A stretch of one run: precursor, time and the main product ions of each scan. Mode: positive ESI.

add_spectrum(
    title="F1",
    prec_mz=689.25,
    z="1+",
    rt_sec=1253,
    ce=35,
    mzs=np.array([515.44, 553.13, 569.37, 575.26, 591.41, 594.87, 595.92, 625.97, 627.85, 629.16, 642.93, 644.73, 645.64, 647.33, 651.07, 652.83, 669.07, 670.70, 671.43, 672.29, 679.40, 680.24]),
    intensities=np.array([10, 4, 4, 100, 4, 7, 3, 2, 5, 30, 3, 4, 3, 3, 3, 6, 4, 37, 24, 9, 3, 3])
)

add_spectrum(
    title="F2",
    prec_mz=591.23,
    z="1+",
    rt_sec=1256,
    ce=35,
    mzs=np.array([455.04, 476.30, 476.90, 496.87, 497.88, 518.89, 529.39, 530.50, 531.26, 546.14, 547.21, 548.15, 549.33, 553.28, 555.03, 567.77, 570.86, 572.00, 572.88, 573.69, 581.41, 582.46]),
    intensities=np.array([2, 2, 6, 11, 6, 2, 2, 11, 100, 17, 11, 3, 4, 5, 6, 3, 4, 5, 47, 22, 3, 4])
)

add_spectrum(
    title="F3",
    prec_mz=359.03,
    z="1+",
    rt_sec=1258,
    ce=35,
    mzs=np.array([265.03, 270.09, 271.08, 274.58, 275.40, 278.98, 313.17, 314.27, 314.97, 315.77, 322.74, 323.40, 326.86, 331.00, 331.99, 338.86, 340.36, 340.98, 341.94, 342.90, 350.26, 358.94]),
    intensities=np.array([6, 4, 3, 2, 2, 2, 7, 4, 2, 3, 3, 5, 3, 6, 2, 6, 21, 100, 11, 3, 3, 13])
)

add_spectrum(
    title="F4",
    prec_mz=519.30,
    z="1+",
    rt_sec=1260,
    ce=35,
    mzs=np.array([405.06, 424.91, 425.96, 430.71, 447.09, 459.15, 472.74, 474.86, 475.65, 477.29, 478.00, 480.74, 482.92, 488.34, 489.18, 490.20, 499.10, 500.84, 501.91, 502.53, 509.39, 510.57]),
    intensities=np.array([9, 11, 8, 3, 3, 4, 3, 6, 3, 87, 3, 4, 12, 3, 4, 3, 7, 100, 20, 3, 5, 4])
)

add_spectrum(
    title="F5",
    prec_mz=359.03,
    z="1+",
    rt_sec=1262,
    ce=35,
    mzs=np.array([175.16, 245.15, 260.69, 264.94, 269.00, 270.02, 270.98, 278.86, 313.30, 314.97, 316.85, 317.75, 320.63, 322.14, 323.09, 324.45, 329.13, 331.20, 339.24, 340.84, 341.88, 357.08]),
    intensities=np.array([2, 2, 2, 6, 2, 2, 2, 3, 3, 2, 3, 4, 1, 2, 4, 2, 2, 4, 5, 100, 11, 2])
)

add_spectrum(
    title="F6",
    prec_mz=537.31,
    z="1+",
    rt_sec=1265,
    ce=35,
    mzs=np.array([282.23, 381.22, 406.33, 422.71, 442.82, 443.84, 477.31, 478.29, 495.29, 500.78, 519.29, 520.43, 527.96]),
    intensities=np.array([1, 18, 1, 1, 3, 2, 42, 2, 1, 1, 100, 6, 1])
)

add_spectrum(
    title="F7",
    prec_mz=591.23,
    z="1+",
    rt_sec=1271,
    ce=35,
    mzs=np.array([454.70, 476.85, 496.80, 497.98, 503.97, 530.45, 531.22, 544.55, 545.65, 546.44, 547.31, 548.44, 549.28, 553.11, 554.96, 556.25, 564.24, 570.80, 572.25, 573.15, 581.40, 582.50]),
    intensities=np.array([3, 11, 12, 8, 2, 12, 100, 2, 4, 8, 10, 4, 4, 5, 13, 5, 2, 4, 12, 64, 3, 2])
)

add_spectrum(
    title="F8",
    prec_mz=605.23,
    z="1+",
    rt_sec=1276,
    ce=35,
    mzs=np.array([490.98, 507.16, 508.20, 509.32, 510.58, 511.65, 544.19, 545.14, 550.10, 560.23, 560.96, 566.95, 568.24, 569.22, 570.24, 574.37, 584.16, 584.83, 586.71, 587.53, 588.36, 595.57]),
    intensities=np.array([18, 6, 16, 12, 9, 11, 45, 14, 8, 6, 10, 6, 27, 60, 9, 5, 6, 6, 100, 33, 12, 6])
)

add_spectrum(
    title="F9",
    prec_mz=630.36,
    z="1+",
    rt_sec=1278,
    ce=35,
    mzs=np.array([341.19, 386.20, 515.73, 516.60, 533.63, 535.76, 536.85, 570.04, 570.85, 584.06, 585.93, 591.59, 592.36, 594.32, 595.36, 596.48, 600.25, 601.58, 610.80, 611.94, 613.31, 621.00]),
    intensities=np.array([4, 6, 16, 3, 4, 5, 12, 6, 3, 4, 4, 6, 6, 10, 4, 3, 4, 3, 10, 56, 100, 4])
)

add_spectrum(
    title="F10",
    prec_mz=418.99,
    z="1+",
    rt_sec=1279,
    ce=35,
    mzs=np.array([319.07, 324.95, 329.18, 341.92, 348.15, 373.46, 374.36, 375.20, 377.84, 382.05, 383.03, 386.95, 388.42, 390.71, 399.04, 400.17, 400.96, 402.01, 403.02, 409.28, 410.40, 419.03]),
    intensities=np.array([3, 17, 3, 3, 2, 4, 6, 7, 4, 6, 7, 3, 2, 5, 9, 24, 100, 6, 12, 5, 3, 8])
)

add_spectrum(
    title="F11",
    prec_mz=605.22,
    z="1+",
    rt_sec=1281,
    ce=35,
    mzs=np.array([468.79, 490.96, 508.12, 509.11, 510.98, 523.87, 528.64, 533.17, 544.15, 545.24, 550.11, 560.85, 562.18, 563.87, 568.19, 569.17, 574.04, 584.63, 585.62, 586.75, 587.76, 604.89]),
    intensities=np.array([5, 18, 28, 16, 18, 4, 6, 7, 42, 23, 10, 8, 6, 4, 18, 58, 4, 8, 9, 100, 28, 6])
)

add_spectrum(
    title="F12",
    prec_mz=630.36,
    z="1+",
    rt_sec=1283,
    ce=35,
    mzs=np.array([341.42, 386.13, 515.48, 516.11, 517.02, 535.83, 536.86, 569.95, 585.76, 588.03, 588.93, 592.12, 594.00, 595.23, 596.40, 600.10, 606.42, 609.90, 611.71, 612.81, 613.53, 620.93]),
    intensities=np.array([5, 11, 4, 11, 4, 11, 8, 6, 5, 4, 4, 5, 11, 12, 3, 5, 4, 6, 53, 56, 100, 4])
)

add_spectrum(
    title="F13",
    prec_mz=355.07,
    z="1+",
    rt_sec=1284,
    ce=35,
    mzs=np.array([260.97, 266.92, 281.26, 283.14, 284.20, 285.03, 310.19, 311.05, 312.12, 313.98, 318.89, 325.37, 326.91, 327.92, 329.79, 334.82, 336.32, 337.00, 338.03, 339.16, 345.72, 354.91]),
    intensities=np.array([6, 86, 2, 2, 4, 10, 3, 6, 4, 3, 7, 3, 8, 2, 2, 4, 15, 100, 8, 5, 2, 8])
)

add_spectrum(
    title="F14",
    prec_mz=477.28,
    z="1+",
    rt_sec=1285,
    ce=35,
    mzs=np.array([235.66, 236.29, 247.15, 335.30, 347.20, 363.22, 364.23, 374.26, 382.83, 383.95, 405.78, 406.40, 432.59, 433.51, 435.60, 440.94, 442.21, 443.23, 449.16, 458.32, 458.99, 460.00]),
    intensities=np.array([8, 22, 24, 12, 14, 9, 10, 6, 35, 11, 7, 29, 18, 10, 6, 16, 29, 11, 6, 32, 100, 60])
)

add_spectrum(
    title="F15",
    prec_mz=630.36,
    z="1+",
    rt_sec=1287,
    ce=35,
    mzs=np.array([341.17, 386.26, 515.74, 516.57, 535.69, 536.86, 557.30, 570.23, 583.98, 585.15, 586.00, 586.96, 592.16, 593.79, 594.81, 595.70, 596.64, 609.71, 611.73, 612.54, 613.41, 620.99]),
    intensities=np.array([4, 8, 12, 8, 7, 6, 3, 5, 3, 3, 5, 4, 6, 7, 6, 3, 3, 4, 42, 23, 100, 6])
)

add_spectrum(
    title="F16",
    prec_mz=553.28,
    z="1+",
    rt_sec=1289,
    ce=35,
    mzs=np.array([422.22, 424.92, 434.17, 438.24, 439.03, 450.21, 458.85, 459.93, 464.26, 482.15, 493.27, 507.00, 509.11, 510.16, 511.28, 516.96, 518.20, 532.96, 534.81, 536.10, 544.18, 553.16]),
    intensities=np.array([23, 2, 2, 11, 5, 2, 7, 3, 2, 3, 100, 2, 5, 2, 5, 4, 13, 3, 42, 40, 2, 2])
)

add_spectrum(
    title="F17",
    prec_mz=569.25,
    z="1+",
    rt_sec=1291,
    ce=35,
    mzs=np.array([328.12, 395.03, 442.15, 454.91, 470.52, 475.01, 475.82, 506.83, 508.61, 509.31, 510.52, 525.11, 527.77, 531.50, 533.00, 533.91, 548.80, 550.17, 551.05, 552.01, 559.45, 568.87]),
    intensities=np.array([4, 2, 2, 6, 2, 7, 4, 2, 19, 100, 2, 4, 2, 2, 7, 2, 2, 7, 63, 10, 2, 2])
)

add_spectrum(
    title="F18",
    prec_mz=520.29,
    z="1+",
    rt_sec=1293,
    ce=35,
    mzs=np.array([405.27, 406.03, 407.10, 425.87, 426.76, 434.97, 448.29, 473.82, 474.85, 475.91, 477.34, 478.39, 482.09, 483.89, 484.99, 500.62, 501.35, 501.98, 502.96, 509.99, 510.85, 511.73]),
    intensities=np.array([3, 3, 2, 9, 7, 2, 4, 2, 4, 6, 100, 21, 5, 5, 2, 5, 10, 49, 27, 3, 6, 2])
)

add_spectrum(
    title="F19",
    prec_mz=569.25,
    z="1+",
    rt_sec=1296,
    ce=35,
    mzs=np.array([327.95, 433.11, 441.35, 454.80, 474.76, 475.85, 508.61, 509.25, 522.82, 523.81, 524.93, 525.55, 531.02, 532.53, 533.43, 541.78, 548.91, 550.30, 551.03, 551.85, 559.79, 560.86]),
    intensities=np.array([4, 2, 3, 6, 9, 6, 38, 100, 2, 3, 5, 2, 5, 5, 5, 4, 3, 10, 43, 19, 5, 3])
)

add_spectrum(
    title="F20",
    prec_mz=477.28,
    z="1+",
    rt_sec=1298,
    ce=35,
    mzs=np.array([236.15, 247.07, 335.15, 347.19, 362.98, 364.17, 374.14, 382.80, 383.94, 405.30, 406.33, 419.40, 432.65, 433.41, 440.87, 442.28, 443.29, 458.84, 459.77, 460.40, 461.14, 467.75]),
    intensities=np.array([19, 17, 6, 10, 11, 11, 4, 14, 9, 5, 17, 4, 9, 4, 12, 22, 7, 100, 31, 9, 4, 6])
)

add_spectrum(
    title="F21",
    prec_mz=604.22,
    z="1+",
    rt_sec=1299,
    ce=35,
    mzs=np.array([489.91, 508.12, 509.81, 510.85, 516.15, 541.91, 543.22, 544.16, 557.61, 559.62, 562.41, 566.94, 567.98, 574.21, 576.29, 583.32, 584.09, 585.77, 586.80, 587.54, 594.41, 595.29]),
    intensities=np.array([13, 16, 18, 11, 5, 5, 18, 37, 5, 7, 8, 7, 30, 4, 6, 9, 10, 100, 27, 6, 7, 9])
)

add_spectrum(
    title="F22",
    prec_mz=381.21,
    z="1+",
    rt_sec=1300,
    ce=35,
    mzs=np.array([179.02, 247.02, 264.21, 282.11, 286.94, 287.94, 307.24, 309.11, 320.96, 335.15, 336.86, 337.97, 339.14, 339.84, 344.85, 345.91, 353.06, 360.98, 362.32, 362.97, 363.92, 371.86]),
    intensities=np.array([6, 8, 18, 60, 10, 4, 3, 5, 4, 4, 11, 7, 5, 9, 9, 4, 4, 4, 19, 100, 30, 5])
)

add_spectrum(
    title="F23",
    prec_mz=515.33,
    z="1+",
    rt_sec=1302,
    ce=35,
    mzs=np.array([158.06, 175.00, 208.05, 214.07, 225.17, 242.04, 257.22, 271.30, 274.24, 324.25, 325.32, 341.07, 367.19, 368.22, 382.34, 385.27, 402.23, 479.10, 480.29, 481.28, 496.93, 498.26]),
    intensities=np.array([8, 40, 6, 5, 9, 34, 48, 7, 13, 6, 5, 17, 9, 9, 5, 10, 5, 6, 40, 50, 49, 100])
)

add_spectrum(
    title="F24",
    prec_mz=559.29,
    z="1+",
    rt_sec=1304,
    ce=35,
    mzs=np.array([219.09, 335.30, 428.33, 440.22, 444.82, 464.90, 465.93, 479.24, 481.11, 482.28, 499.36, 500.33, 514.94, 517.32, 522.12, 523.06, 524.17, 539.17, 540.17, 541.07, 542.01, 550.10]),
    intensities=np.array([3, 2, 3, 10, 3, 5, 4, 9, 2, 2, 100, 2, 2, 9, 5, 3, 3, 6, 4, 32, 10, 3])
)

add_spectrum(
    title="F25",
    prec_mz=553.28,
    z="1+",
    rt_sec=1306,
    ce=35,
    mzs=np.array([416.98, 422.19, 438.44, 458.79, 459.89, 468.16, 493.23, 508.18, 508.99, 510.01, 511.26, 515.19, 516.66, 517.60, 518.30, 526.20, 532.91, 534.16, 534.95, 536.28, 542.96, 543.94]),
    intensities=np.array([2, 31, 17, 12, 6, 2, 100, 3, 4, 4, 5, 2, 5, 3, 15, 3, 5, 8, 52, 39, 4, 3])
)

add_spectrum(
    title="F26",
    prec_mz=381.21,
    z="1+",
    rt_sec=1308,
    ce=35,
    mzs=np.array([179.09, 247.04, 264.16, 267.25, 282.05, 286.92, 287.79, 309.03, 322.94, 335.24, 336.33, 337.34, 339.88, 345.06, 346.08, 349.05, 353.10, 354.95, 361.01, 362.25, 362.96, 364.01]),
    intensities=np.array([6, 5, 11, 4, 48, 6, 6, 3, 3, 6, 5, 6, 3, 7, 3, 3, 5, 3, 4, 19, 100, 21])
)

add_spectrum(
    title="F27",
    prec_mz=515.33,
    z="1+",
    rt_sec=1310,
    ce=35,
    mzs=np.array([158.10, 175.07, 214.18, 225.16, 242.21, 257.16, 271.28, 274.18, 325.30, 341.27, 367.23, 368.24, 385.27, 402.29, 463.29, 479.45, 480.38, 481.42, 496.16, 496.88, 497.68, 498.41]),
    intensities=np.array([12, 52, 7, 16, 42, 68, 9, 16, 8, 18, 12, 13, 11, 7, 11, 9, 45, 62, 7, 42, 60, 100])
)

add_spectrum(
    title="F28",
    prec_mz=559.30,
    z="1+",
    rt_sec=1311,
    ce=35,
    mzs=np.array([219.12, 428.19, 440.38, 444.86, 464.85, 465.92, 479.35, 481.33, 482.38, 499.33, 500.32, 515.91, 517.30, 521.40, 523.00, 524.29, 531.30, 538.96, 540.58, 541.22, 542.09, 549.65]),
    intensities=np.array([3, 3, 12, 3, 6, 3, 6, 2, 2, 100, 3, 2, 8, 4, 5, 4, 2, 6, 11, 25, 10, 3])
)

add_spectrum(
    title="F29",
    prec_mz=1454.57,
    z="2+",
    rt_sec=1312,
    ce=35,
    mzs=np.array([1060.15, 1121.16, 1181.83, 1219.00, 1222.02, 1227.03, 1271.52, 1292.37, 1299.54, 1305.73, 1341.56, 1373.96, 1381.25, 1390.66, 1392.47, 1401.60, 1418.22, 1423.36, 1429.23, 1436.82, 1487.36, 1868.65]),
    intensities=np.array([33, 37, 41, 32, 33, 25, 27, 23, 35, 67, 100, 31, 27, 33, 25, 48, 27, 50, 62, 55, 28, 24])
)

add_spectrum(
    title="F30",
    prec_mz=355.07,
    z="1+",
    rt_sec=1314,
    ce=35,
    mzs=np.array([260.90, 266.98, 269.09, 270.07, 283.00, 284.86, 294.22, 295.26, 309.30, 311.03, 312.10, 313.04, 314.05, 319.01, 326.39, 327.14, 335.39, 336.86, 337.93, 339.02, 345.11, 354.99]),
    intensities=np.array([4, 95, 3, 3, 3, 14, 2, 3, 3, 9, 4, 3, 4, 3, 3, 5, 3, 100, 13, 9, 3, 9])
)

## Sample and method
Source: Homo sapiens
Instrument: Thermo LTQ XL
Material: sweat
Fraction: gel slice 3
Method: gel loaded with 175ug_Peptide
Treatment: exercise on treadmill
Run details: chromatography: Reversed phase; Easy-Spray PepMap 50µm x 150µm, 100Å, 2µm
Project: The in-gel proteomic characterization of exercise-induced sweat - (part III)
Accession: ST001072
